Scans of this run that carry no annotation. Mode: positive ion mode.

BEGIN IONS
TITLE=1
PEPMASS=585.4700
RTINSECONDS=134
114.0913 100
227.1746 20
228.1590 13
340.2596 11
341.2454 10
209.1649 10
96.0809 9
322.2479 5
226.1907 5
244.2020 5
357.2865 5
294.7068 4
472.8444 4
69.0702 4
339.2754 4
131.1175 3
113.1077 3
351.2502 3
453.3440 3
115.0941 3
193.8622 3
END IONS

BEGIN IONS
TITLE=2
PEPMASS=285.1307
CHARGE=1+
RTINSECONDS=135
285.1310 100
114.0916 23
229.0922 21
247.1028 16
230.0941 3
115.0952 3
72.9376 2
261.0413 2
81.0705 2
151.9758 2
85.0021 2
77.9889 2
51.0215 2
102.8642 2
185.9962 2
78.0245 2
END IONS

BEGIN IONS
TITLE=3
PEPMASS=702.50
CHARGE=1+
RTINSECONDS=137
702.4965 100
64.0320 2
END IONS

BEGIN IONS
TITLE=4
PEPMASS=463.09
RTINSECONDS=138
331.0447 100
299.0185 33
332.0480 12
316.0213 10
114.0916 4
300.0222 4
END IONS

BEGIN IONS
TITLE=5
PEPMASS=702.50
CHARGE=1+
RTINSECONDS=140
701.4934 100
702.4965 86
END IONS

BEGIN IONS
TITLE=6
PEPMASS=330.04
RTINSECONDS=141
299.0187 100
316.0215 50
271.0238 14
315.0137 6
330.0371 4
END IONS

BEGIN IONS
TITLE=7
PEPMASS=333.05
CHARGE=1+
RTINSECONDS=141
300.0218 100
317.0245 55
301.0244 32
333.0498 19
272.0269 16
318.0264 16
299.0182 10
114.0915 9
271.0233 4
273.0280 4
316.0200 3
END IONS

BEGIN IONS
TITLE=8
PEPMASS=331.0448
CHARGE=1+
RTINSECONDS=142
299.0183 100
331.0445 56
316.0210 51
271.0235 14
300.0223 12
317.0243 5
END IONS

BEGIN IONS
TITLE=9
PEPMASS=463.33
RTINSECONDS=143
331.0446 100
463.3253 72
299.0183 33
332.0481 15
316.0210 11
300.0225 5
114.0914 3
END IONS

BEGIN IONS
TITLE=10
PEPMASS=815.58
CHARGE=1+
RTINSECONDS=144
815.5812 100
64.0157 6
END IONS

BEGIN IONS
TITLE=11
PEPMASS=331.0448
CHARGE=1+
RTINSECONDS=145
299.0186 100
331.0448 56
316.0213 50
271.0237 15
300.0222 10
317.0248 6
114.0916 5
END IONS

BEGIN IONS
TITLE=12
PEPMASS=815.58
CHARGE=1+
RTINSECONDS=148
815.5799 100
64.0112 4
64.0149 4
64.0176 1
177.1430 1
417.8729 1
195.9626 1
END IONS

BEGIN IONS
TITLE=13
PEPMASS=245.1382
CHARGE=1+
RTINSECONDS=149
121.1012 100
139.1116 53
163.1117 34
194.9405 29
135.1170 25
93.0703 20
212.9510 19
81.0704 18
79.0546 17
145.1008 16
111.1168 16
69.0705 14
95.0858 13
107.0858 12
245.1380 11
227.1274 11
67.0547 9
119.0856 9
181.1223 9
240.9819 8
122.1045 8
71.0495 8
89.0235 5
97.0653 5
222.9714 5
131.0857 4
125.0595 4
139.0755 4
END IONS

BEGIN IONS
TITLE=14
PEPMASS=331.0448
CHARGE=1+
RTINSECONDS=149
299.0183 100
331.0445 54
316.0211 49
271.0233 14
300.0225 10
317.0243 4
114.0915 4
END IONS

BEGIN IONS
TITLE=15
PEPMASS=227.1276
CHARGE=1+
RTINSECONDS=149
121.1013 100
93.0702 51
79.0547 41
81.0703 28
69.0704 27
139.1116 25
135.1168 23
95.0859 23
67.0548 18
145.1010 18
163.1116 16
107.0858 15
119.0855 14
111.1171 10
107.0494 8
71.0497 8
121.0649 8
83.0496 8
97.0651 7
122.1045 7
55.0549 7
105.0703 6
57.0342 6
131.0858 5
149.0959 5
117.0702 5
89.0237 5
91.0546 5
END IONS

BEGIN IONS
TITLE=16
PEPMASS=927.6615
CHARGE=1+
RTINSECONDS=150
927.6613 100
64.3790 1
END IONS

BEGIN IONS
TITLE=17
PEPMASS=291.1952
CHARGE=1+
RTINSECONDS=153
81.0703 100
149.0958 86
135.0802 85
291.1949 73
109.0649 66
121.0647 62
119.0855 49
105.0701 48
93.0701 42
95.0858 42
79.0546 38
67.0548 38
131.0853 36
123.0804 36
69.0704 36
81.0338 35
273.1842 35
145.1008 34
107.0856 34
121.1011 33
147.1167 32
91.0545 28
55.0549 25
117.0700 24
147.0802 24
123.1168 24
69.0340 23
83.0859 22
END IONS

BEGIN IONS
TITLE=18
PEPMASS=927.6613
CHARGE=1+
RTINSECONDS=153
927.6606 100
64.3806 3
END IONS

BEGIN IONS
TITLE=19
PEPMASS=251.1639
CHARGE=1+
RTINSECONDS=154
81.0339 100
95.0494 69
81.0703 45
131.0855 39
121.0647 34
83.0495 29
67.0548 29
119.0856 28
233.1528 24
145.1008 24
93.0701 23
95.0858 22
79.0547 21
105.0701 20
187.1476 20
91.0541 18
109.0649 16
107.0856 16
69.0703 15
123.0804 14
121.1012 14
147.1171 12
135.0805 12
173.1325 11
215.1424 11
117.0699 11
251.1631 10
133.1008 9
END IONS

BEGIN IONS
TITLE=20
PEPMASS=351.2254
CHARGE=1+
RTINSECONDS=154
351.2248 100
114.0914 22
333.1634 2
115.0948 2
228.1585 2
273.1273 2
299.1421 2
96.0810 2
255.1168 2
281.1331 1
98.0966 1
69.0704 1
97.0650 1
END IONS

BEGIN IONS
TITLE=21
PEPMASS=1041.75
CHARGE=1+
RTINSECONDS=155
1041.7467 100
1040.7444 83
END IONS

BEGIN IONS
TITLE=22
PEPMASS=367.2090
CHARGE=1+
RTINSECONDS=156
367.2084 100
114.0914 25
349.1934 5
209.1653 2
243.1074 2
279.1441 1
313.1653 1
79.0544 1
253.1285 1
61.9392 1
115.0951 1
END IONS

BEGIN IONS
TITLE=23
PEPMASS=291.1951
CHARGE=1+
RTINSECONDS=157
291.1949 100
81.0703 84
149.0959 74
135.0802 65
109.0648 57
119.0855 51
93.0701 47
107.0857 44
121.0648 44
145.1010 43
105.0701 43
67.0548 41
273.1843 39
79.0546 37
131.0854 35
91.0545 34
121.1011 34
95.0858 32
147.0799 30
55.0548 28
123.0803 27
69.0704 27
161.0956 26
133.1011 25
147.1163 24
57.0341 23
81.0339 23
95.0493 22
END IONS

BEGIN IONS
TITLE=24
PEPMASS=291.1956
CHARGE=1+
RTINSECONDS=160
291.1951 100
149.0960 73
81.0702 67
135.0803 55
93.0703 53
119.0858 50
109.0649 47
145.1011 42
273.1846 41
95.0860 38
107.0858 38
131.0854 36
121.0651 36
67.0548 34
79.0547 34
105.0701 34
57.0342 33
147.0805 32
91.0546 31
161.0963 29
121.1013 28
55.0550 25
163.1116 24
97.1016 24
123.0806 24
133.1011 23
95.0493 23
71.0497 23
END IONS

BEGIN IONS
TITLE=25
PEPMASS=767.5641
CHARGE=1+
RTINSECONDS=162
114.0915 100
228.1592 58
341.2428 40
209.1648 17
322.2486 15
454.3268 14
227.1751 11
358.2697 10
340.2594 9
471.3548 9
96.0811 8
245.1852 7
453.3427 7
584.4391 5
226.1912 5
566.4272 5
567.4111 5
342.2479 4
435.3305 4
229.1637 4
183.1492 3
210.1486 3
END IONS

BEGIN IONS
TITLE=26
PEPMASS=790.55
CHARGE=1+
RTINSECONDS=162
790.5492 100
432.2853 1
493.3396 1
690.0046 1
511.2564 1
545.3635 1
548.3709 1
413.0611 1
END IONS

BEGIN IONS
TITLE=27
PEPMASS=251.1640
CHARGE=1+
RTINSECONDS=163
251.1633 100
109.0651 52
81.0341 43
83.0498 40
95.0497 35
81.0704 33
95.0860 29
123.0807 25
131.0856 23
121.0651 20
67.0549 20
233.1534 20
105.0704 18
79.0549 17
93.0702 15
187.1475 15
119.0859 14
55.0550 14
91.0548 13
113.0601 12
57.0342 12
149.0962 12
69.0341 12
107.0858 11
97.0652 11
135.0808 11
167.0703 10
83.0861 10
END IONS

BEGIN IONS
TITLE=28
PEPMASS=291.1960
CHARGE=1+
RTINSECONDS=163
149.0961 100
291.1954 98
81.0704 93
135.0804 69
109.0650 60
119.0857 57
121.0649 53
93.0703 53
105.0701 50
79.0548 46
107.0859 45
273.1848 45
67.0548 44
145.1012 41
131.0857 40
121.1014 40
95.0859 39
147.0805 35
123.0807 34
91.0545 32
57.0342 31
55.0549 29
95.0495 29
133.1012 29
69.0704 26
81.0340 25
161.0962 24
69.0342 23
END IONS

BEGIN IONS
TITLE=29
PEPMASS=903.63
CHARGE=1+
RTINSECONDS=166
903.6317 100
658.4556 1
545.3701 1
END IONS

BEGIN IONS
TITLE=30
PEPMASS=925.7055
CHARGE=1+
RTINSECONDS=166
114.0914 100
228.1590 72
341.2421 58
454.3259 32
322.2473 25
209.1642 23
471.3554 14
358.2701 13
584.4352 11
453.3403 11
567.4142 10
697.5197 9
340.2577 9
227.1745 9
435.3311 8
96.0810 8
245.1859 8
566.4269 4
210.1498 4
680.4921 4
342.2465 4
679.5016 4
226.1915 3
END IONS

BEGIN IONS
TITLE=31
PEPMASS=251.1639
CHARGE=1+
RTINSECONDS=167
95.0493 100
81.0338 88
109.0648 82
251.1635 66
81.0702 62
131.0853 46
95.0856 43
121.0648 43
67.0548 42
123.0804 34
107.0854 33
93.0700 32
83.0495 31
119.0855 30
105.0699 29
145.1009 26
121.1009 26
233.1530 25
79.0544 25
135.0802 24
69.0703 21
91.0544 20
55.0548 20
187.1472 18
133.1008 17
97.0649 17
69.0339 17
109.1011 15
END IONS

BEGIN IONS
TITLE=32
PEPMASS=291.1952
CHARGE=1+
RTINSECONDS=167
81.0703 100
149.0958 99
291.1943 98
135.0802 79
109.0649 74
119.0854 58
121.0648 56
93.0702 50
107.0855 49
67.0547 47
105.0699 46
145.1009 45
79.0546 44
131.0853 44
273.1845 41
121.1010 40
95.0857 39
123.0803 38
147.0800 35
133.1009 34
147.1164 33
81.0338 33
55.0549 33
91.0543 32
69.0704 31
117.0696 27
161.0961 27
57.0341 27
END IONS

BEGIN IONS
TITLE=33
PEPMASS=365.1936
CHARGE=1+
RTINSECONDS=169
365.1932 100
114.0915 88
168.0776 13
321.1148 6
115.0954 4
139.0757 4
226.1922 4
133.1013 3
92.9481 3
209.1642 3
89.0815 3
276.8984 3
187.2306 3
312.9909 3
318.7782 3
END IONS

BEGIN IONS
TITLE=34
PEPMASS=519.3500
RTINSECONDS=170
114.0914 100
519.3521 31
228.1589 20
209.1645 10
341.2419 9
96.0811 7
227.1751 7
322.2488 6
69.0703 4
132.1016 4
245.1868 3
END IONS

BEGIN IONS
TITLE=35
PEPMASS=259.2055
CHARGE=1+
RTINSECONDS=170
241.1946 100
259.2052 68
201.1635 41
185.1323 29
199.1477 29
119.0855 23
171.1164 21
159.1165 20
231.2103 15
242.1980 15
157.1010 14
133.1010 14
95.0858 13
109.1014 13
173.1324 12
145.1011 12
121.1010 10
175.1476 10
147.1167 9
161.1323 8
229.1948 8
69.0703 7
107.0858 7
123.1167 7
217.1941 7
175.1118 7
83.0859 6
215.1787 6
END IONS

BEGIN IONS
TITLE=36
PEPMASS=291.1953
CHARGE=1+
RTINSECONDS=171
291.1946 100
135.0802 74
81.0702 69
149.0958 65
109.0649 61
119.0855 55
93.0701 52
273.1839 46
79.0545 46
105.0700 45
57.0341 45
107.0857 44
145.1009 44
67.0548 44
147.0801 42
95.0858 42
131.0854 40
121.0646 37
55.0549 34
117.0700 33
91.0543 32
121.1010 30
123.0801 30
83.0859 29
161.0960 28
133.1008 26
109.1012 24
157.1008 24
END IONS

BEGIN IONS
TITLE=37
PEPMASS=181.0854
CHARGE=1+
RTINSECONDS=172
121.0645 100
181.0852 62
149.0592 44
93.0699 39
73.0651 18
167.0697 15
91.0543 9
135.0801 8
163.0748 7
139.0748 6
95.0491 5
122.0678 4
153.0905 3
79.0545 3
END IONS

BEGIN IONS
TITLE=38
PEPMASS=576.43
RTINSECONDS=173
114.0893 100
228.1547 32
341.2352 14
209.1603 11
322.2427 10
227.1711 9
96.0794 7
226.1867 5
115.0929 5
END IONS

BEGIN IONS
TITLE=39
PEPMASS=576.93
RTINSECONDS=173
114.0894 100
228.1552 28
209.1611 16
341.2376 10
322.2442 10
227.1710 8
96.0793 8
226.1870 7
132.0994 7
245.1802 6
340.2534 3
END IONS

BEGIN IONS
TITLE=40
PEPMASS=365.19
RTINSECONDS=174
365.1894 100
114.0902 39
277.1726 4
81.0693 3
123.0421 3
298.7449 3
END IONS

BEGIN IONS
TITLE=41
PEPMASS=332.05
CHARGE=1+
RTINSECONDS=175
299.0185 100
316.0211 55
300.0220 39
332.0478 23
317.0245 20
271.0235 19
272.0273 5
301.0256 4
253.0131 3
END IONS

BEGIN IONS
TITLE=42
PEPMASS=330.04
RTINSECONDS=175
299.0185 100
316.0210 52
315.0133 23
330.0368 18
271.0235 13
END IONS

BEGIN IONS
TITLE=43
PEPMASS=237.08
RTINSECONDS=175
222.0521 100
176.0467 54
207.0286 41
204.0416 39
193.0495 39
178.0623 26
191.0337 26
223.0555 11
209.0807 10
148.0519 9
221.0443 8
181.0860 8
194.0562 7
177.0508 6
163.0390 5
166.0622 5
175.0386 4
208.0238 4
192.0400 4
203.0337 4
213.9229 3
205.0449 3
END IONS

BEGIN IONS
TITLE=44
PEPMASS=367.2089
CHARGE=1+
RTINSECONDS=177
367.2089 100
114.0915 2
349.1966 2
236.0681 1
79.0546 1
335.1839 1
165.0885 1
313.7492 1
200.9368 1
81.0705 1
161.1319 1
278.2914 1
71.0497 1
130.9633 1
157.1021 1
END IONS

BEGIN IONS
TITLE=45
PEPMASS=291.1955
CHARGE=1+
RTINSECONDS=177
135.0803 100
291.1947 82
273.1845 62
119.0856 60
147.0801 58
145.1010 58
109.0650 53
149.0959 46
81.0703 42
107.0857 40
93.0701 38
131.0854 37
67.0548 30
95.0858 29
105.0701 28
161.0961 27
159.1167 25
117.0698 25
79.0547 25
57.0341 23
121.1014 23
133.1011 23
83.0859 23
55.0549 22
91.0545 22
121.0648 20
123.0804 19
157.1006 18
END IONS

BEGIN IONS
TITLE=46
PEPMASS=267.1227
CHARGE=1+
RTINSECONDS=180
195.0650 100
169.0856 98
249.1115 36
209.0804 25
74.0969 23
213.0755 23
237.0392 12
64.0925 11
267.1225 10
221.1167 10
195.0907 9
153.0904 8
217.0862 8
196.0687 7
189.0905 7
170.0893 6
181.0854 6
137.0594 5
250.1149 5
59.0496 4
252.0622 4
163.0388 4
71.0495 3
END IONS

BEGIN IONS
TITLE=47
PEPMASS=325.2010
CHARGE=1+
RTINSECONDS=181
97.1015 100
125.0961 86
67.0549 65
57.0342 59
107.0857 51
93.0704 50
109.0649 49
81.0705 48
95.0495 47
83.0859 47
289.1798 47
79.0548 46
109.1015 42
95.0859 37
121.0649 36
135.0802 35
55.0549 35
119.0861 34
307.1892 33
123.0807 32
137.0961 32
81.0339 31
69.0704 31
105.0701 30
159.0807 29
147.1170 28
133.1012 27
97.0650 26
END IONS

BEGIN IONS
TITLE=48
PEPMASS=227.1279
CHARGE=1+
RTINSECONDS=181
163.1116 100
135.1167 90
95.0859 53
145.1010 38
64.0905 36
93.0704 34
107.0859 31
81.0705 28
181.1221 20
79.0546 20
121.1011 19
83.0860 18
227.1277 17
153.1274 16
64.0941 13
55.0549 9
69.0703 9
114.0916 9
97.1018 7
107.0495 7
97.0651 7
67.0549 6
119.0858 6
125.0960 6
109.0647 5
99.0443 5
71.0496 5
208.0217 5
END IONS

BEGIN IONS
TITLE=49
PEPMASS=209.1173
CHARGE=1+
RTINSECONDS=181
95.0859 100
93.0703 85
135.1169 80
107.0859 63
145.1012 55
79.0548 51
163.1117 49
81.0704 46
67.0549 30
55.0550 28
83.0861 26
107.0495 26
121.1014 23
203.9383 21
117.0701 21
69.0705 19
119.0856 18
95.0495 17
121.0651 16
105.0702 14
99.0443 14
55.0186 14
91.0545 12
97.0652 10
83.0497 8
97.0288 8
135.0803 7
133.1015 7
END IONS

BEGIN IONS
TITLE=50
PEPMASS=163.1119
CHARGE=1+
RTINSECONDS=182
163.1118 100
145.1012 65
93.0703 54
107.0859 48
135.1169 36
79.0548 35
84.9603 33
117.0702 33
119.0858 21
113.9640 20
95.0860 20
105.0703 20
107.0495 19
121.0651 18
81.0704 17
55.0186 16
67.0549 14
121.1013 12
91.0547 12
95.0496 10
135.0807 9
69.0705 8
130.0779 7
57.0343 7
131.9746 6
69.0342 6
81.0341 5
133.1013 5
END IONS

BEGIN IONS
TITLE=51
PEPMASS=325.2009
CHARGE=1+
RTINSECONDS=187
97.1015 100
125.0960 95
57.0341 79
67.0548 79
121.0648 77
81.0703 72
95.0494 70
123.0802 70
109.0650 70
81.0339 63
93.0701 58
95.0859 54
107.0857 52
79.0547 50
55.0549 50
135.0804 50
119.0856 47
83.0859 47
109.1014 44
55.0184 42
289.1789 42
97.0651 41
159.0804 38
107.0493 34
113.0600 34
307.1900 34
163.1114 34
153.0907 30
END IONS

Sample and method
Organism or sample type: Euphorbiaceae
MS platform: Q-Exactive Plus
Preparation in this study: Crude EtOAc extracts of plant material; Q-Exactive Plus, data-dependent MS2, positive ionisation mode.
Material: plant crude extract
Setting: New Caledonia
Method: Q-Exactive Plus, ddMS2, positive mode
Extract: ethyl acetate
Title: New Caledonian Euphorbiaceae part1
